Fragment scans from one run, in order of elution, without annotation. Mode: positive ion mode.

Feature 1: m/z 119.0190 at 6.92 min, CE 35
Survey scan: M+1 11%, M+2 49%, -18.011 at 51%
        MZ  INTENSITY
    58.945         76
    60.988         64
    72.081         89
    87.080        100
    91.054         82
    96.074         67

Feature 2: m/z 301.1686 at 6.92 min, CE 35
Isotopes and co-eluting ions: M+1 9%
        MZ  INTENSITY
    56.965         46
    84.960        100
   118.845         34
   139.997         35
   203.758         33
   271.085         34
   301.170         97

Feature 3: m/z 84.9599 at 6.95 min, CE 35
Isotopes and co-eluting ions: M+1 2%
        MZ  INTENSITY
    56.715        100
    67.157         88
    68.472         82

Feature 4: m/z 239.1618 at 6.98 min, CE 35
        MZ  INTENSITY
   125.016         19
   128.997         19
   146.066         19
   172.000         20
   190.103         20
   239.163        100

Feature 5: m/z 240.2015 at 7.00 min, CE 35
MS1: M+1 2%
        MZ  INTENSITY
    63.090         16
   120.147         17
   127.013        100
   138.018         18
   165.029         26
   180.906         16
   209.055         36
   212.070         18
   222.087         22
   240.203         38

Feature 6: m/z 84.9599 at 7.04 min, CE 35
        MZ  INTENSITY
    51.616         87
    54.792         84
    60.903        100
    68.269         88

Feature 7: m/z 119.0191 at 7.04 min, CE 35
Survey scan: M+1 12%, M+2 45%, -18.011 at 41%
        MZ  INTENSITY
    58.841        100
    59.366         98
    59.827         85
    67.522         97
    72.894         89
    74.687         89
    91.550         96

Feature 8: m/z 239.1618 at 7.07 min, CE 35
        MZ  INTENSITY
    57.070         21
    68.886         22
   239.163        100

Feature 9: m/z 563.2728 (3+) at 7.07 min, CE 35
        MZ  INTENSITY
    70.065         33
    86.097         88
   217.083         59
   245.077        100
   358.161         30
   480.246         30
   609.291         67
   665.830         52
   666.332         47
   722.875         35

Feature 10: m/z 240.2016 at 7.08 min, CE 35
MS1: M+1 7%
        MZ  INTENSITY
    85.060         90
   117.124         69
   240.202        100

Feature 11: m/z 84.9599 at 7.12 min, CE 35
        MZ  INTENSITY
    52.703        100
    57.138         91

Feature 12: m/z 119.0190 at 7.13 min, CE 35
        MZ  INTENSITY
    53.710         97
    56.716         83
    59.665         88
    81.098         85
    84.111         84
    88.347         95
    91.055        100
    91.549         84
   110.440         89
   114.627         96

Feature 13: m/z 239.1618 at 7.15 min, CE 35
        MZ  INTENSITY
   103.950         17
   154.095         17
   163.877         16
   239.162        100

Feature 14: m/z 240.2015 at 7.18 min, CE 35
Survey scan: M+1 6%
        MZ  INTENSITY
    81.013         53
   169.826         54
   196.809         64
   240.202        100

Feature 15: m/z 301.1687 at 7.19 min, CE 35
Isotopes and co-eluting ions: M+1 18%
        MZ  INTENSITY
    54.050         35
    81.894         32
    84.960        100
    85.048         32
   114.146         36
   161.013         41
   191.985         34
   203.053         34
   273.174         37
   301.170         97

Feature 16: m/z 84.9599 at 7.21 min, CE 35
        MZ  INTENSITY
    56.576         87
    57.269        100

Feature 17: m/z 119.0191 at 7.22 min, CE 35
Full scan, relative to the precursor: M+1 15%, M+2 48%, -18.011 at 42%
        MZ  INTENSITY
    59.049         97
    72.081        100
    91.055         85
    96.856         80

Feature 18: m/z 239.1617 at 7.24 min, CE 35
        MZ  INTENSITY
    58.050         18
    73.047         21
   106.904         23
   162.168         21
   166.210         22
   239.162        100

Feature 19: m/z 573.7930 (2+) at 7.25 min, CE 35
        MZ  INTENSITY
    58.828         27
    70.697         29
    72.081         89
    84.081         28
   117.285         27
   120.081         50
   145.240         27
   166.087         27
   173.548        100
   328.460         29

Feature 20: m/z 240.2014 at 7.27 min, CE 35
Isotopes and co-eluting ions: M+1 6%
        MZ  INTENSITY
    60.961         51
    65.452         52
    90.035         51
   100.475         56
   105.314         59
   121.647         58
   162.741         56
   184.609         61
   191.342         54
   240.202        100

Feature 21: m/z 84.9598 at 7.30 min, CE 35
        MZ  INTENSITY
    54.060        100
    60.755         99
    61.590         94
    63.222         93
    74.447         96

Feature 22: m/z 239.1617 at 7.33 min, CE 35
        MZ  INTENSITY
    73.047         25
    76.089         22
    88.965         24
   223.161         25
   239.162        100

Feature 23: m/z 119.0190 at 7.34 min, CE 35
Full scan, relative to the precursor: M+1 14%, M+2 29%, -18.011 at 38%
        MZ  INTENSITY
    63.008         66
    72.081         47
    91.055        100
   112.944         47

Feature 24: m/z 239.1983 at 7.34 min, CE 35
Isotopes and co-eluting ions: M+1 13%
        MZ  INTENSITY
    63.924          8
   109.101          9
   151.185          8
   159.971          8
   176.167          7
   191.017          8
   239.199        100

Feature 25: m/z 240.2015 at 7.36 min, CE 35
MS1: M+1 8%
        MZ  INTENSITY
    59.015         42
   126.133         43
   165.209         55
   240.202        100

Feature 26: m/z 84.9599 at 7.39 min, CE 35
        MZ  INTENSITY
    51.929         96
    70.661        100
    81.466         99

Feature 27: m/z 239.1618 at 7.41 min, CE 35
        MZ  INTENSITY
    72.921         21
    73.047         24
    91.054         22
   239.163        100

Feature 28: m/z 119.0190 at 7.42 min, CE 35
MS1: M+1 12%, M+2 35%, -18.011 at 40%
        MZ  INTENSITY
    64.952         81
    69.070        100
    91.055         67
    94.071         64
   102.109         61

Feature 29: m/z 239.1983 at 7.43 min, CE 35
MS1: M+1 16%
        MZ  INTENSITY
    99.078          8
   113.028          7
   118.920          9
   239.199        100

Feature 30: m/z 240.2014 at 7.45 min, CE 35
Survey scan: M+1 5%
        MZ  INTENSITY
    55.416         49
    56.673         44
   103.860         46
   161.726         53
   173.535        100
   240.203         98

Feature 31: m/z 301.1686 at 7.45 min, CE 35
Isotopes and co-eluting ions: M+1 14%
        MZ  INTENSITY
    55.977         25
    62.027         28
    84.960        100
   125.032         29
   294.298         31
   301.170         76

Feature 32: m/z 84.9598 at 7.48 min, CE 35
        MZ  INTENSITY
    54.206         77
    70.338        100

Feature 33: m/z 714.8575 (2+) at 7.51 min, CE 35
        MZ  INTENSITY
    68.851         16
    71.161         13
    72.081         57
    83.924         14
    94.922         13
   114.815         16
   274.189         31
   444.295         54
   714.861        100
  1066.586         16

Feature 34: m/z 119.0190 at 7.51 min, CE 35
        MZ  INTENSITY
    51.161         67
    56.724         62
    72.081        100
    72.615         60
    75.583         73
    77.721         68
    85.609         61
    98.350         64

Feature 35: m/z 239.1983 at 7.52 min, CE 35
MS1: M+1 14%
        MZ  INTENSITY
    58.956          8
    71.049          8
    72.970          8
    83.116          7
   232.080          8
   234.829          8
   239.199        100

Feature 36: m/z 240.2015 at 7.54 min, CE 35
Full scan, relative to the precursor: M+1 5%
        MZ  INTENSITY
    50.993         64
    53.917         69
   117.982         74
   118.875         68
   129.053         69
   162.862         66
   222.122         70
   240.202        100

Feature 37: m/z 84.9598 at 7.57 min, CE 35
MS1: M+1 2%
        MZ  INTENSITY
    56.296         75
    61.698         84
    75.817         72
    80.231        100

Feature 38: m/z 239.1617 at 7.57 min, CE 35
        MZ  INTENSITY
    71.883         14
    72.098         14
    76.991         14
   172.074         15
   196.968         16
   213.842         18
   227.739         16
   239.163        100

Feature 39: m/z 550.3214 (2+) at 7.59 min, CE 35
        MZ  INTENSITY
    72.081         71
    86.097         63
   185.166        100
   213.161         78
   312.229         17
   550.322         16
   560.306         14
   675.334         18
   788.420         14
   887.487         17

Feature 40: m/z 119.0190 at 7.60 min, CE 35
        MZ  INTENSITY
    53.889         76
    61.528         82
    69.648         74
    69.979        100
    74.644         92
    81.021         86

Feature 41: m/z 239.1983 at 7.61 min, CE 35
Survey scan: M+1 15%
        MZ  INTENSITY
    53.291          6
   185.255          7
   195.298          7
   225.594          7
   239.199        100

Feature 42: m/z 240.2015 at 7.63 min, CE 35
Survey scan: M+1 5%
        MZ  INTENSITY
   145.149         36
   182.165         36
   183.199         35
   194.219         35
   210.122         34
   240.202        100

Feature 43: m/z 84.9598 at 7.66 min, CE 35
        MZ  INTENSITY
    56.029         83
    56.893         91
    57.983         89
    63.952         82
    63.966         79
    65.084        100
    67.881         84
    70.905         85
    71.889         83
    77.092         79

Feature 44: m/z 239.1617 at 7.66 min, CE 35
        MZ  INTENSITY
    70.943         20
    73.899         17
    83.914         18
    89.084         21
   239.163        100

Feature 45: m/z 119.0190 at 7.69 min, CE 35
        MZ  INTENSITY
    52.041         85
    69.070        100
    70.009         85
    80.928         95
    89.100         84

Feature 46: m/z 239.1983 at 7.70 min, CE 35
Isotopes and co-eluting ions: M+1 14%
        MZ  INTENSITY
    76.987          7
   108.872          8
   225.061          7
   239.199        100

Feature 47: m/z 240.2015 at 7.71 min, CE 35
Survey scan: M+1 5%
        MZ  INTENSITY
    51.920         51
    71.036         48
   130.088         51
   138.167         50
   142.871         48
   195.795         57
   240.203        100

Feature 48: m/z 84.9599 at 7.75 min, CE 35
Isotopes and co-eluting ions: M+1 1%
        MZ  INTENSITY
    52.961        100
    53.021         97
    56.965         94
    56.996         89
    59.036         95
    62.952         93
    64.969         88
    69.068         87
    74.921         93
    83.059         89

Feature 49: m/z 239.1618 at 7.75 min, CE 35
        MZ  INTENSITY
    50.979         18
    59.918         15
    67.054         18
    71.971         15
   105.027         17
   139.177         15
   239.163        100

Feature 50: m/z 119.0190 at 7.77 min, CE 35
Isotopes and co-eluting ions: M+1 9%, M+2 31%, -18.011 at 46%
        MZ  INTENSITY
    61.887         96
    64.009         97
    79.099         95
    82.886         91
   100.027        100

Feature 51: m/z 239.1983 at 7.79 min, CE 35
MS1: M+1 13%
        MZ  INTENSITY
    58.024          8
    95.086          8
   119.086          8
   163.957          7
   239.199        100

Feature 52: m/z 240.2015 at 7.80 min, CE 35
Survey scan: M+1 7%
        MZ  INTENSITY
    85.050         50
   135.089         45
   141.058         47
   145.969         55
   240.202        100

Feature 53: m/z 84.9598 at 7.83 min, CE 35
        MZ  INTENSITY
    50.038         97
    50.106         85
    52.363         83
    53.016         78
    55.722         78
    58.629        100
    60.755         75
    67.543         89
    69.401         92
    78.923         79

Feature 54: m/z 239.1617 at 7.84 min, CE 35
        MZ  INTENSITY
    51.976         20
    57.070         21
    73.047         21
    90.918         21
   102.050         19
   104.135         16
   178.828         21
   208.261         18
   227.931         19
   239.162        100

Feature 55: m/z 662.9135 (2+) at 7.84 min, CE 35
        MZ  INTENSITY
    79.182          9
    86.097         46
    92.266          9
   149.999         10
   150.009         11
   173.547         15
   199.182         19
   324.079          9
   662.918        100
  1179.107          9

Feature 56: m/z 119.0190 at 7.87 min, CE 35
        MZ  INTENSITY
    50.323         56
    57.443         51
    57.845         52
    61.444         52
    63.008         56
    69.070        100
    72.045         61
    93.383         59
    96.167         55
    97.501         56

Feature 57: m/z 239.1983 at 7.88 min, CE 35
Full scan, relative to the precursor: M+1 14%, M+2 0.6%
        MZ  INTENSITY
    66.004          6
    95.086          7
   109.078          5
   133.856          5
   221.190          5
   239.199        100

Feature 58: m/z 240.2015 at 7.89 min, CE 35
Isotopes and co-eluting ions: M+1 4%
        MZ  INTENSITY
    72.970         69
    85.021         64
   133.840         53
   240.203        100

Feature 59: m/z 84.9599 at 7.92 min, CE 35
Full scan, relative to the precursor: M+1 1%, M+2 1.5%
        MZ  INTENSITY
    50.491        100
    55.820         93
    73.850         74
    77.153         92

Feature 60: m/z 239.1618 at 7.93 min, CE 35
        MZ  INTENSITY
    67.007         15
    72.966         19
   133.820         18
   239.162        100

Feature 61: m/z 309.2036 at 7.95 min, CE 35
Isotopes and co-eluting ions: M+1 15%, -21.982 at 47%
        MZ  INTENSITY
    50.983          9
    54.993          9
    77.106          9
    80.948         12
    84.960         11
   101.992          9
   293.082          9
   302.908          9
   305.865          9
   309.205        100

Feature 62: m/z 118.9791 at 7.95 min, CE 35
        MZ  INTENSITY
    59.887         81
    69.070        100
    72.045         95
   102.973         80
   112.989         91

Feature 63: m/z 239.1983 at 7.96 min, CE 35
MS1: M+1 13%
        MZ  INTENSITY
    61.007          7
    71.905          7
    95.086          7
   190.847          7
   195.918          9
   203.181          8
   239.199        100

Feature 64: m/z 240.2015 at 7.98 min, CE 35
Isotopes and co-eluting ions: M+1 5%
        MZ  INTENSITY
    59.071         37
    72.037         33
    76.883         35
    81.003         42
   162.951         37
   240.202        100

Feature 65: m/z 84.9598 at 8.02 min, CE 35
        MZ  INTENSITY
    61.347         98
    63.407         97
    70.000        100
    78.872         97
    80.141         98

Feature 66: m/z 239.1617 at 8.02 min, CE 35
        MZ  INTENSITY
   123.040         15
   186.896         17
   194.941         12
   239.163        100

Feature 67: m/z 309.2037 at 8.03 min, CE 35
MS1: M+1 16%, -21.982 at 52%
        MZ  INTENSITY
    62.960          8
    63.893          7
    68.093          7
    80.948         10
   106.850          9
   124.081          8
   231.220          8
   272.286          9
   309.205        100

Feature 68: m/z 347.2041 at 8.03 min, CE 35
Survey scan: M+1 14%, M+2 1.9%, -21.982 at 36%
        MZ  INTENSITY
    61.584          1
    65.364          1
    71.720          1
    79.779          1
    89.256          1
   157.725          1
   173.526          2
   173.557          1
   301.170          2
   347.205        100

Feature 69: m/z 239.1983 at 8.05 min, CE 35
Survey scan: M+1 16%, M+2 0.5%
        MZ  INTENSITY
    57.781          6
    66.197          6
    72.812          6
    74.160          7
    76.326          8
    77.197          7
   103.924          8
   144.336          7
   173.548         13
   239.199        100

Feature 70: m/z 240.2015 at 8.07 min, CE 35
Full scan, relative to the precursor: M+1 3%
        MZ  INTENSITY
    53.138         54
    59.428         64
   111.547         63
   119.084         61
   127.652         62
   143.540         64
   161.743         63
   177.843         68
   240.203        100

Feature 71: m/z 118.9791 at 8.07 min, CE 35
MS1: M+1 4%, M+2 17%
        MZ  INTENSITY
    59.143         79
    69.070        100
    72.081         98
    74.227         76

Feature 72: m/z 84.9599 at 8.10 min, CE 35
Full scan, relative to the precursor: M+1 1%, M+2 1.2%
        MZ  INTENSITY
    54.477         98
    56.808         75
    57.650         84
    59.080         83
    61.072        100
    61.623         99
    75.905         79
    79.131         83

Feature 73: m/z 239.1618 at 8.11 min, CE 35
        MZ  INTENSITY
    64.926         21
    64.937         23
   101.029         21
   108.862         23
   116.112         21
   133.065         29
   218.246         23
   239.163        100

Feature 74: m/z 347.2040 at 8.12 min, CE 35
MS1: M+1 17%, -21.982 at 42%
        MZ  INTENSITY
    58.895          2
   143.153          2
   149.158          2
   280.304          2
   283.031          2
   347.205        100

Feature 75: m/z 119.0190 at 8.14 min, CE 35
        MZ  INTENSITY
    72.081         58
    87.081        100
    91.054         69
    97.953         54

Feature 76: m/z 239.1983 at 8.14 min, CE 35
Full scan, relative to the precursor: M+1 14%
        MZ  INTENSITY
    59.893          7
    80.948         10
    83.929          8
    86.980          8
    87.940          7
    95.047          7
   118.086          8
   239.199        100

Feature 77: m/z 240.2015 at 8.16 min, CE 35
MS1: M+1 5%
        MZ  INTENSITY
    54.459         52
    64.257         53
    74.491         52
    78.789         54
    79.405         51
    95.496         48
   117.704         58
   173.546        100
   193.700         48
   196.273         53

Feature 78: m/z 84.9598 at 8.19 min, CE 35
        MZ  INTENSITY
    50.318         88
    54.394         96
    66.082         73
    73.239         82
    83.116        100

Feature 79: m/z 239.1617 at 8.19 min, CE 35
        MZ  INTENSITY
    57.070         16
   110.006         14
   123.913         18
   179.142         15
   239.163        100

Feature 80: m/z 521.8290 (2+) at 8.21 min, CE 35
        MZ  INTENSITY
    84.081         12
    86.097        100
   129.103         29
   132.102          9
   199.181         47
   227.176         36
   228.171          9
   258.108         15
   521.832          8
   816.487         13

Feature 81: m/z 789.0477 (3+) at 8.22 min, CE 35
        MZ  INTENSITY
    72.081         56
   105.021         55
   173.535        100
   191.285         58
   229.094         67
   783.041         81
   789.050         99
   804.551         59
  1562.938         54
  1706.510         56

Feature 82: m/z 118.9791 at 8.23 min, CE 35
        MZ  INTENSITY
    50.288         75
    50.308         76
    53.689         78
    55.385         67
    55.489         68
    68.256         74
    72.045         90
    84.419         71
    88.230         66
    91.055        100

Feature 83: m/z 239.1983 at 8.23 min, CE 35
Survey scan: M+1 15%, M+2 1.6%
        MZ  INTENSITY
    81.070          9
   108.080          6
   109.101          7
   239.199        100

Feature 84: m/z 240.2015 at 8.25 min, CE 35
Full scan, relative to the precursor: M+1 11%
        MZ  INTENSITY
    98.123         51
   130.984         56
   179.104         50
   190.086         63
   202.794         60
   226.110         57
   240.201        100

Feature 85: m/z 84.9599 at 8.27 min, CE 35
        MZ  INTENSITY
    53.515         95
    56.965        100
    59.931         80
    64.783         96
    67.770         84
    79.338         86

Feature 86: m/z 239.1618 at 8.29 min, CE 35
        MZ  INTENSITY
    59.067         19
   112.932         19
   149.980         28
   150.000         22
   150.010         20
   195.232         19
   239.163        100

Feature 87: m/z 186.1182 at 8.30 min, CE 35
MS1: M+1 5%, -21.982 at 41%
        MZ  INTENSITY
    84.977         53
    91.862         48
   109.102         41
   135.885         44
   179.026         45
   186.119        100

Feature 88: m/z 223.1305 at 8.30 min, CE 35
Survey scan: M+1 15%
        MZ  INTENSITY
   107.940          8
   149.024         30
   191.105        100
   209.012         19
   223.131         29

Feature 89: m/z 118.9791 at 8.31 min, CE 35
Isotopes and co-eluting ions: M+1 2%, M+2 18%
        MZ  INTENSITY
    59.037         87
    66.958         82
    72.081         95
    91.055        100

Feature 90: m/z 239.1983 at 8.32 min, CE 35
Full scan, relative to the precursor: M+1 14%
        MZ  INTENSITY
    76.924          7
    76.947          7
    89.060          6
   108.069          8
   177.873          7
   229.883          7
   239.199        100

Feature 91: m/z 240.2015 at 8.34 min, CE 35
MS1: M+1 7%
        MZ  INTENSITY
    50.023         50
    70.940         57
   121.017         59
   158.945         49
   188.998         67
   227.248         59
   237.173         58
   240.202        100

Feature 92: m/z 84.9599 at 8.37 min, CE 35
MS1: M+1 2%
        MZ  INTENSITY
    50.915         76
    51.673        100
    52.790         82
    55.103         81
    63.913         75
    70.585         92
    78.415         75

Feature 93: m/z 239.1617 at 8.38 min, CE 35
        MZ  INTENSITY
    50.031         13
    50.060         12
   195.026         14
   239.163        100

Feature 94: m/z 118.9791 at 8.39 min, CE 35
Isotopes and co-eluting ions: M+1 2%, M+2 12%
        MZ  INTENSITY
    60.961         56
    72.045         73
    72.081        100
    94.128         63

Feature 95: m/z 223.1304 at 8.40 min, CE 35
        MZ  INTENSITY
    80.948         86
    84.960         37
    93.070         54
   143.969         50
   149.024        100
   177.056         44
   191.105         58
   193.127         45
   193.915         41
   209.012         78

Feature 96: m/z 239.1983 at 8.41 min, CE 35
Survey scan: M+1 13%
        MZ  INTENSITY
    54.918          6
    81.070          9
    95.086          9
   123.081          8
   239.199        100

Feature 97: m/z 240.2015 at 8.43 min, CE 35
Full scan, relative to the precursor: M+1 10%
        MZ  INTENSITY
    61.113         40
    64.481         41
    89.737         40
    94.244         43
    98.578         45
   138.954         42
   173.535         94
   217.623         44
   240.203        100

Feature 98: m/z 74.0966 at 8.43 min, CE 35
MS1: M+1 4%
        MZ  INTENSITY
    50.357         11
    63.292         11
    64.978         12
    70.347         11
    72.560         10
    74.097        100

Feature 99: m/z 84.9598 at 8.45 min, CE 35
        MZ  INTENSITY
    62.686        100
    63.780         99
    66.325         92
    68.586         78
    68.764         83
    68.966         98
    73.305         87

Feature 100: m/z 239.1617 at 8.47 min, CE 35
        MZ  INTENSITY
    54.056         16
    93.070         18
    97.028         18
   116.867         14
   119.959         14
   121.057         15
   127.076         17
   136.885         16
   239.163        100

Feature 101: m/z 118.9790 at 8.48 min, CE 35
        MZ  INTENSITY
    50.925         68
    59.056         88
    63.016         88
    87.081        100
    97.861         83
    98.992         84

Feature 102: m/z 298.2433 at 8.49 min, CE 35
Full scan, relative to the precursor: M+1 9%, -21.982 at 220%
        MZ  INTENSITY
    50.051          7
   159.957          6
   298.244        100

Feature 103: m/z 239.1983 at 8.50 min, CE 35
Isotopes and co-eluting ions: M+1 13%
        MZ  INTENSITY
    81.070          8
    91.012          6
   104.102          6
   107.086          7
   109.065         12
   113.060         12
   127.076         12
   208.074          7
   239.199        100

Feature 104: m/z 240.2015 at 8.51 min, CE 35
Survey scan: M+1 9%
        MZ  INTENSITY
    50.094         89
    50.338         93
    62.363        100
    67.442         89
    67.768         95
    70.411         86
    80.579         92
   107.573         85
   122.576         92

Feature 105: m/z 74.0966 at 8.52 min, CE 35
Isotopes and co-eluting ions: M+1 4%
        MZ  INTENSITY
    54.499          9
    64.498         10
    74.097        100

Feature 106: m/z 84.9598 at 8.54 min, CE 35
        MZ  INTENSITY
    50.203         83
    58.951         90
    66.035         96
    70.777        100
    76.369         86
    79.194         92

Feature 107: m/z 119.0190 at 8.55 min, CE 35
        MZ  INTENSITY
    57.196         62
    69.070        100
    87.081         85

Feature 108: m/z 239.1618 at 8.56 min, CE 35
        MZ  INTENSITY
    50.046         13
    69.967         14
   113.060         19
   161.847         14
   189.092         13
   239.163        100

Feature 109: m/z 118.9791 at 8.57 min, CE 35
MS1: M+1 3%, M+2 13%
        MZ  INTENSITY
    50.484         61
    50.607         62
    54.398         58
    56.224         62
    57.256         68
    58.791         64
    69.070         93
    72.081        100
   106.670         59
   112.589         75

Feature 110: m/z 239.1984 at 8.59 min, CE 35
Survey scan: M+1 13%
        MZ  INTENSITY
    62.936          8
    63.966          7
    66.975          7
    80.948          7
    95.086          9
   109.065         12
   113.060         10
   139.108          7
   236.967          8
   239.199        100

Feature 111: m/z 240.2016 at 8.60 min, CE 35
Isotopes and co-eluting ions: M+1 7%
        MZ  INTENSITY
    59.918         50
    77.890         43
   103.880         40
   240.202        100

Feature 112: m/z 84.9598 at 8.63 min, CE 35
        MZ  INTENSITY
    73.342        100
    74.700         80
    79.187         90

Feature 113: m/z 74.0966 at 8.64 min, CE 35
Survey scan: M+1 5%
        MZ  INTENSITY
    51.329          9
    51.333          9
    52.365         10
    55.500          8
    56.137          9
    56.154          9
    58.548          8
    74.097        100

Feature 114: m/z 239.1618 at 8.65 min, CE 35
        MZ  INTENSITY
    62.917         13
    67.055         20
    95.086         17
    96.000         13
   110.093         14
   153.847         14
   215.826         16
   216.919         14
   224.122         16
   239.163        100

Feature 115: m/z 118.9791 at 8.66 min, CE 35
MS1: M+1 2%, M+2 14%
        MZ  INTENSITY
    63.944         53
    69.070         56
    72.081        100
   101.580         52
   109.662         46

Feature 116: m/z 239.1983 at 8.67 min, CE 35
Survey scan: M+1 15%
        MZ  INTENSITY
    53.914         11
   141.840         10
   147.943          9
   203.183         10
   239.199        100

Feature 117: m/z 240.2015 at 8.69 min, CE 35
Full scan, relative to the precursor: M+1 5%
        MZ  INTENSITY
    64.887         65
   114.866         66
   236.146         66
   240.203        100

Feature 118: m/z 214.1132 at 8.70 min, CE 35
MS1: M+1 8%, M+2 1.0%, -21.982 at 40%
        MZ  INTENSITY
    57.978          2
    85.865          2
    95.050          5
    95.086          2
   108.089          2
   141.002          2
   162.168          2
   214.114        100

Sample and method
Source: Vibrio cholerae
Instrument: Thermo Fusion Orbitrap
Strain: N16961 background
Method: rp pos
Material: bacterial cells
This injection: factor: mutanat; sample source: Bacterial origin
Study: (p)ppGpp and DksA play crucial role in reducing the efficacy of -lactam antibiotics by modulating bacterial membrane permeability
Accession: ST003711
